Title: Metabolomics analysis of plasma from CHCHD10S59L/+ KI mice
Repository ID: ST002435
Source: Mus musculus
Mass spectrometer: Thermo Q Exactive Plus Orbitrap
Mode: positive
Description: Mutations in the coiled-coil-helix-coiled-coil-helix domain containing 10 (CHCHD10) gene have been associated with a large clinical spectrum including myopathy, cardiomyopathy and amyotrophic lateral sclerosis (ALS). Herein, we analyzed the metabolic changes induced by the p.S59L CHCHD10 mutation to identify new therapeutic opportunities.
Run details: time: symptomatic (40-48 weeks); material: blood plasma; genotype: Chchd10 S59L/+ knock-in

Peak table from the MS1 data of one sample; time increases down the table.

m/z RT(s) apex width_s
119.090 848 5.0e5 9
149.024 849 5.2e5 137
70.066 849 4.2e5 6
205.083 849 1.5e6 35
74.097 849 7.1e5 3
112.979 850 7.1e5 2
60.045 851 5.3e5 7
249.109 851 9.2e5 35
88.040 851 7.9e5 4
74.097 851 6.3e5 2
102.055 852 1.8e6 3
132.066 852 2.7e6 1
83.061 852 1.2e6 2
132.066 853 2.6e6 2
112.979 853 6.7e5 3
61.041 854 6.6e5 4
162.113 854 1.2e6 2
130.050 854 5.7e5 7
133.098 854 4.4e5 2
83.061 855 1.3e6 6
291.013 855 1.8e6 5
293.009 855 8.0e5 5
112.979 855 7.4e5 1
132.066 855 2.5e6 3
88.040 855 8.2e5 4
332.146 856 2.3e6 4
295.151 856 9.5e5 12
274.141 856 8.4e5 5
60.045 856 4.9e5 1
132.077 856 5.7e5 4
204.124 856 4.4e5 2
70.066 857 9.4e5 3
115.087 857 7.8e5 2
127.106 858 5.2e5 7
342.132 858 4.7e5 6
60.045 858 5.3e5 1
144.066 858 1.1e6 3
88.040 858 7.5e5 3
112.979 858 8.4e5 5
61.041 859 6.3e5 3
